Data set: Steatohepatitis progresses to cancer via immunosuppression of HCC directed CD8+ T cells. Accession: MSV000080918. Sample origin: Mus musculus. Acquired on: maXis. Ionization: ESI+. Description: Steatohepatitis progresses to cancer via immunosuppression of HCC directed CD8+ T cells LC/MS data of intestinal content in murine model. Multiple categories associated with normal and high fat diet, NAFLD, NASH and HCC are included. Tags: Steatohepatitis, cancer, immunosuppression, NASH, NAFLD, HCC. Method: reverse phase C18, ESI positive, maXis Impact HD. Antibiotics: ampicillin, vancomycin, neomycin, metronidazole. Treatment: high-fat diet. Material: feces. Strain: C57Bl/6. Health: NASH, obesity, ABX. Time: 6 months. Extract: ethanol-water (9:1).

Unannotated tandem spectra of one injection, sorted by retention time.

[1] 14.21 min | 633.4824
631.5294 (100), 633.4815 (78), 630.5143 (30), 631.4686 (17)
324.1999 (8), 565.4612 (6), 615.5316 (6), 501.1874 (4)
223.1281 (4), 241.1267 (4), 328.2344 (4), 631.3725 (4)
226.9479 (4), 435.4039 (3)

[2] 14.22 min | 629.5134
629.5087 (100), 627.5043 (27), 626.4055 (9), 324.2028 (8)
218.9202 (7), 581.4990 (7), 503.3770 (6), 109.1026 (5)
193.1607 (5), 216.1448 (5), 626.5831 (5), 93.0707 (5)
198.1726 (5), 113.0916 (5)

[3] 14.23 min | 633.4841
633.4821 (100), 631.5255 (70), 630.5187 (30), 324.2073 (16)
631.4755 (15), 565.4905 (5), 566.4656 (5), 565.4613 (4)
615.5318 (4), 566.3265 (4), 226.9561 (4), 107.0828 (4)
369.1069 (3), 553.2776 (3)

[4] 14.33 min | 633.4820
633.4823 (100), 631.5271 (59), 630.5150 (10), 631.4637 (8)
565.4510 (6), 324.2018 (5), 241.1139 (4), 330.2682 (4)
328.2383 (3), 216.1380 (3), 267.1405 (3), 226.9482 (3)
325.2067 (2), 243.1567 (2)

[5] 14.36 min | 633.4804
633.4807 (100), 631.5281 (27), 241.1190 (9), 630.5169 (9)
324.2047 (9), 267.1367 (4), 227.1015 (4), 216.1381 (4)
629.5104 (4), 173.0553 (3), 326.2157 (3), 204.9879 (3)
268.1365 (3), 325.2039 (2)

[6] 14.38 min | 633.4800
633.4804 (100), 631.5258 (46), 630.5145 (9), 324.2030 (8)
131.0081 (5), 227.0991 (4), 158.9647 (4), 630.6528 (3)
267.1331 (3), 268.1317 (3), 629.5114 (3), 241.1231 (3)
217.1442 (3), 465.5611 (3)

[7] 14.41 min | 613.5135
613.5147 (100), 611.5015 (17), 223.1305 (6), 263.1632 (3)
473.3974 (2), 321.2804 (2), 610.4957 (1), 611.4136 (1)
145.1086 (1), 214.2516 (1), 513.4368 (1), 557.1679 (1)
446.7137 (1), 549.4860 (1)

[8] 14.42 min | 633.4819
633.4822 (100), 631.5240 (32), 630.5104 (14), 324.1987 (7)
326.2145 (4), 631.4482 (4), 261.0968 (2), 202.1226 (2)
431.3870 (2), 187.1475 (2), 352.1638 (2), 205.1240 (2)
281.1397 (2), 158.9574 (2)

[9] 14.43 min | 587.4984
587.4993 (100), 585.4816 (13), 226.9541 (4), 572.5141 (4)
487.4107 (4), 263.1292 (4), 488.4149 (3), 335.2935 (2)
525.4371 (2), 231.2108 (2), 507.4532 (2), 584.4800 (2)
95.0801 (2), 388.3276 (2)

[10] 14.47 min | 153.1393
153.1393 (100), 111.0424 (8), 119.9658 (4)

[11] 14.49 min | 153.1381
153.1407 (100), 110.0711 (9), 137.1067 (4)

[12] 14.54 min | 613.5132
613.5146 (100), 611.5007 (21), 263.1638 (4), 513.4349 (4)
226.9535 (2), 264.1672 (2), 264.2435 (2), 514.4517 (2)
611.3433 (2), 453.3792 (2), 312.9798 (1), 568.5771 (1)
610.3450 (1), 611.3990 (1)

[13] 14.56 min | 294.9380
226.9504 (100), 158.9631 (78), 90.9750 (56), 237.1185 (13)
255.1160 (13), 293.1535 (12), 161.1103 (11), 91.9799 (11)
182.8927 (11), 119.0831 (10), 174.0692 (9), 172.0899 (6)

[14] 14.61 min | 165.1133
165.1118 (100), 124.0843 (36), 124.1099 (11), 123.0924 (10)
107.0476 (9), 119.9714 (9), 137.0711 (9), 146.9532 (8)

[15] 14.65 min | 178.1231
178.1243 (100), 119.0483 (26), 161.1124 (7), 135.0925 (4)
108.0796 (4), 110.0157 (4), 108.0548 (4), 136.0945 (4)
91.0530 (3), 138.1818 (2)

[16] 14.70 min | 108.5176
97.0112 (100), 98.0145 (42), 106.0112 (29), 98.9517 (25)
88.0019 (8)

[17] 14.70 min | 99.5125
97.0096 (100), 88.0057 (57), 98.0094 (15), 74.9382 (5)
96.9890 (4), 79.9982 (3), 96.0045 (3), 89.0033 (2)

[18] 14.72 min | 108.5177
98.0141 (100), 97.0058 (32), 96.0088 (31), 85.0054 (20)
87.0028 (18), 95.0054 (17), 85.9439 (12), 98.9532 (12)
100.0235 (9)

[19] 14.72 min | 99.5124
97.0097 (100), 88.0045 (37), 98.0073 (15), 89.0023 (6)
96.0102 (6), 87.0031 (6), 92.9464 (4), 78.9973 (3)
74.9363 (3), 84.9451 (2), 96.9803 (2), 82.0650 (2)

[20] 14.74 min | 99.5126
97.0098 (100), 87.0042 (65), 88.0045 (57), 96.0087 (54)
98.0069 (15), 78.9988 (9), 92.9480 (6), 89.0026 (5)
77.9996 (4), 74.9363 (4), 90.9483 (4), 97.1031 (3)
92.9276 (2)

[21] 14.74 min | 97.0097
87.0047 (100), 95.0118 (23), 77.9999 (12), 86.0067 (12)
74.9530 (9)

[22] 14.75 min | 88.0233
86.0067 (100), 77.9976 (60), 77.0011 (50), 74.9304 (38)

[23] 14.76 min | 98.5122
87.0037 (100), 96.0092 (78), 97.0094 (24), 86.0064 (15)
95.0121 (11), 78.0011 (6), 90.9468 (6), 86.9321 (2)
96.1280 (2), 82.9932 (2)

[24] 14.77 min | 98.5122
96.0095 (100), 87.0043 (98), 95.0116 (9), 86.0062 (8)
97.0099 (8), 78.0006 (7), 90.9466 (5), 88.0021 (2)
96.1028 (1), 88.0224 (1), 86.9545 (1)

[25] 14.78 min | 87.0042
87.0045 (100), 75.4962 (36)

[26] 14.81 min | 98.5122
87.0043 (100), 96.0093 (92), 86.0066 (11), 77.9988 (6)
95.0098 (5), 90.9468 (5), 97.0102 (4), 82.9965 (2)
87.0501 (1), 88.0046 (1), 90.0097 (1), 87.0393 (1)

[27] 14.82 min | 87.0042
87.0038 (100), 86.0048 (65), 86.5085 (17), 86.0997 (10)

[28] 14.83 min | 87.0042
86.0066 (100), 87.0037 (32), 86.0540 (17), 86.7004 (10)

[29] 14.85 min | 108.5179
87.0045 (100), 96.0099 (67), 95.0113 (22), 86.0069 (21)
105.0148 (13), 77.9977 (9), 99.0123 (6), 99.9467 (5)
90.9473 (5), 98.0163 (4), 77.0012 (4), 88.9530 (2)
97.9532 (2), 91.8947 (2)

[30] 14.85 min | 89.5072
87.0041 (100), 86.0069 (11), 77.9985 (7)

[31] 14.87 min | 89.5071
87.0045 (100), 86.0058 (10), 77.9992 (7), 86.9834 (1)
88.0030 (1)

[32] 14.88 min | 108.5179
87.0039 (100), 96.0098 (73), 86.0065 (35), 95.0101 (13)
105.0144 (10), 77.9981 (9), 99.9481 (6), 104.0170 (4)
82.9975 (3), 90.9484 (3), 87.1147 (3), 107.0134 (2)
98.0159 (2), 81.9983 (2)

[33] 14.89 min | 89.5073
87.0041 (100), 86.0057 (10), 77.9980 (9), 88.0026 (1)

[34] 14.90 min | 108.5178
96.0092 (100), 87.0041 (97), 95.0110 (29), 86.0076 (15)
98.0134 (11), 77.9980 (6), 79.8698 (4), 105.0122 (3)
99.9455 (3), 99.0093 (3), 104.0351 (3), 90.9494 (3)
104.0145 (3), 96.9999 (2)

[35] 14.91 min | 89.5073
87.0044 (100), 86.0064 (12), 77.9988 (4), 88.0052 (2)
87.0412 (1), 79.9399 (1), 86.9782 (1)

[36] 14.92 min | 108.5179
87.0045 (100), 96.0090 (71), 95.0113 (20), 86.0056 (17)
77.9988 (13), 90.9471 (5), 98.0162 (5), 105.0166 (4)
82.9948 (3), 88.9520 (3), 104.0192 (2), 87.0804 (2)
106.9632 (2), 99.9963 (2)

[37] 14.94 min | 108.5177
87.0041 (100), 96.0095 (76), 86.0078 (26), 95.0131 (25)
105.0122 (20), 98.0106 (10), 77.9974 (9), 89.0423 (6)
86.9172 (4), 95.0338 (4), 97.0165 (4), 100.9570 (4)
99.0146 (3), 76.9986 (3)

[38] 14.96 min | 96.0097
87.0046 (100), 96.0094 (44), 86.0074 (30), 77.9986 (7)
90.9495 (5), 81.9362 (4), 85.0041 (4), 92.0438 (4)
79.0004 (3), 87.1221 (3)

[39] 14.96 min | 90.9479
87.0045 (100), 90.9472 (41), 88.0240 (26), 76.9352 (8)
81.9375 (4)

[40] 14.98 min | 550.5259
527.4969 (100), 538.5013 (84), 526.9901 (70), 539.5005 (48)
527.9879 (32), 537.9877 (29), 115.9632 (25), 538.9993 (22)
537.0053 (21), 489.9050 (19), 534.1177 (18), 465.7992 (18)
516.3697 (18), 508.2694 (17)

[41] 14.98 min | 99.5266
87.0051 (100), 96.0096 (70), 97.0093 (18), 86.0065 (15)
90.9478 (11), 88.0046 (6), 77.9980 (5), 77.0022 (3)
88.0250 (3), 95.0125 (2), 81.9398 (2), 90.9302 (2)
92.1188 (2), 98.0074 (1)
